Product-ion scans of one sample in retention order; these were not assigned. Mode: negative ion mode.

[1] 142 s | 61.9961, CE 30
TALL [>30%]: 61.9870

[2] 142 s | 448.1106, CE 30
TALL [>30%]: 61.9871

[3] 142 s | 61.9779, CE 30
TALL [>30%]: 61.9870

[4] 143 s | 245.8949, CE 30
SHORT [<5%]: 63.9913	153.9083 | TALL [>30%]: 61.9871	199.9013	245.8949

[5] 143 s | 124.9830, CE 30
MEDIUM [5-30%]: 52.7560	89.9417	96.6717 | TALL [>30%]: 61.9872

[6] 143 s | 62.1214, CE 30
TALL [>30%]: 61.9871

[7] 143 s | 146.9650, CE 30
SHORT [<5%]: 87.0075 | TALL [>30%]: 61.9871

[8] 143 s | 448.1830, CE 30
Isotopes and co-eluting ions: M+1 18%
TALL [>30%]: 61.9871

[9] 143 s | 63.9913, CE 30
TALL [>30%]: 63.9913

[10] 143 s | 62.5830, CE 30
SHORT [<5%]: 62.9840	62.9911 | TALL [>30%]: 61.9870

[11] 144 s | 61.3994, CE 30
TALL [>30%]: 61.4007	61.7239	61.8546

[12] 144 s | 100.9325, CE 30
SHORT [<5%]: 85.8907 | TALL [>30%]: 100.9324

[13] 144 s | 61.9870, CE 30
TALL [>30%]: 61.9871

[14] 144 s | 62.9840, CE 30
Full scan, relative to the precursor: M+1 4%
TALL [>30%]: 62.9842	62.9910

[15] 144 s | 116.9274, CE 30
SHORT [<5%]: 73.0281	100.9249 | MEDIUM [5-30%]: 99.9247 | TALL [>30%]: 116.9275

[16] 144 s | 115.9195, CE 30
SHORT [<5%]: 89.0135	97.8728 | MEDIUM [5-30%]: 99.9247 | TALL [>30%]: 115.9197

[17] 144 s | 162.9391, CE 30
SHORT [<5%]: 115.9197	116.9403 | TALL [>30%]: 61.9871	116.9198

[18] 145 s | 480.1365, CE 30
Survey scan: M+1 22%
TALL [>30%]: 61.9871

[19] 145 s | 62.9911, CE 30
MEDIUM [5-30%]: 62.9908 | TALL [>30%]: 62.9842

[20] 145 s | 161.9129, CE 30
MEDIUM [5-30%]: 61.9871	161.9129 | TALL [>30%]: 115.9197

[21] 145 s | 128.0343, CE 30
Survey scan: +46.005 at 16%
SHORT [<5%]: 58.8168	71.8741	94.5692 | TALL [>30%]: 128.0343

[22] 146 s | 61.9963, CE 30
TALL [>30%]: 61.9870

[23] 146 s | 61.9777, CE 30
TALL [>30%]: 61.9871

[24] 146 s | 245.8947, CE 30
SHORT [<5%]: 63.9913	153.9079 | TALL [>30%]: 61.9871	199.9014	245.8950

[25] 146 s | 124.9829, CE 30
MEDIUM [5-30%]: 55.7329 | TALL [>30%]: 61.9872

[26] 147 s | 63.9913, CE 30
TALL [>30%]: 63.9913

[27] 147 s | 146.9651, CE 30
TALL [>30%]: 61.9871

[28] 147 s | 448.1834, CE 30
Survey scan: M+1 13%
TALL [>30%]: 61.9871

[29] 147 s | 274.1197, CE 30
SHORT [<5%]: 181.8970	227.8905 | TALL [>30%]: 61.9871

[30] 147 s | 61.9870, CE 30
TALL [>30%]: 61.9870

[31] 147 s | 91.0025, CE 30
TALL [>30%]: 53.3933	53.8384	61.6247

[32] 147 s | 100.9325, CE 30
SHORT [<5%]: 90.9285 | TALL [>30%]: 100.9324

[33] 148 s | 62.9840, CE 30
TALL [>30%]: 62.9842	62.9910

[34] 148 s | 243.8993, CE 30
SHORT [<5%]: 103.9191	151.9132	215.9210 | TALL [>30%]: 61.9871	197.9061	243.8995

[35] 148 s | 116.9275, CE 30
SHORT [<5%]: 100.9249 | MEDIUM [5-30%]: 99.9247 | TALL [>30%]: 116.9276

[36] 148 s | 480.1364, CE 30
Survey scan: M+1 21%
TALL [>30%]: 61.9871

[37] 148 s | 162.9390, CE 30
SHORT [<5%]: 115.9197 | TALL [>30%]: 61.9871	116.9198

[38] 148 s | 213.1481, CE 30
TALL [>30%]: 57.0829	61.9869	64.9688	99.9243	139.0381	149.1156

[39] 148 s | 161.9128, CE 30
MEDIUM [5-30%]: 61.9871	161.9128 | TALL [>30%]: 115.9196

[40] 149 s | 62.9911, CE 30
TALL [>30%]: 62.9842	62.9908

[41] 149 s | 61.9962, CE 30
TALL [>30%]: 61.9871

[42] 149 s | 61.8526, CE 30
TALL [>30%]: 61.9871

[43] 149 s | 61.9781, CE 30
TALL [>30%]: 61.9871

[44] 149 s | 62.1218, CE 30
TALL [>30%]: 61.9871

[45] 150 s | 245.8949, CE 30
SHORT [<5%]: 63.9914	153.9080 | TALL [>30%]: 61.9871	199.9014	245.8950

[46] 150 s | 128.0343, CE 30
SHORT [<5%]: 69.6148	84.3771	116.2318	117.9967 | TALL [>30%]: 128.0343

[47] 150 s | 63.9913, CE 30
TALL [>30%]: 63.9913

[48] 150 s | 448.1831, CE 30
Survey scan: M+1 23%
TALL [>30%]: 61.9871

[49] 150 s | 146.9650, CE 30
TALL [>30%]: 61.9871

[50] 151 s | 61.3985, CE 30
MEDIUM [5-30%]: 61.7256 | TALL [>30%]: 61.3978	61.5814	61.8535

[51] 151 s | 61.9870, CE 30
TALL [>30%]: 61.9871

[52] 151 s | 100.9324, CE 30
SHORT [<5%]: 60.8159	72.3381	87.7012	95.2449 | TALL [>30%]: 100.9325

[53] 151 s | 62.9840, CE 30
TALL [>30%]: 62.9842	62.9910

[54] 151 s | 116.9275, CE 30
SHORT [<5%]: 60.0648	65.9740	73.0283	100.9246 | MEDIUM [5-30%]: 99.9248 | TALL [>30%]: 116.9275

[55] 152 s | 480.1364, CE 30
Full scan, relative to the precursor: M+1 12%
TALL [>30%]: 61.9871

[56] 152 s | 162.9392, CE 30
SHORT [<5%]: 115.9197 | TALL [>30%]: 61.9871	116.9198

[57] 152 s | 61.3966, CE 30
MEDIUM [5-30%]: 61.3935 | TALL [>30%]: 61.3975	61.8522

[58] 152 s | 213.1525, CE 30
MEDIUM [5-30%]: 149.1163	153.8316 | TALL [>30%]: 61.9872	64.9691	103.9191	149.9128

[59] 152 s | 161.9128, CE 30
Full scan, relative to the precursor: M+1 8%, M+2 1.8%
MEDIUM [5-30%]: 61.9871	161.9129 | TALL [>30%]: 115.9196

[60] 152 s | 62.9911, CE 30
MEDIUM [5-30%]: 62.9909 | TALL [>30%]: 62.9842

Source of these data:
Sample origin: Arabidopsis thaliana
Mass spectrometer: Thermo Q Exactive HF hybrid Orbitrap
Material: plant tissue
Method: HILIC amide, negative mode
Title: Arabidopsis Nit1 knockout metabolomics
Accession: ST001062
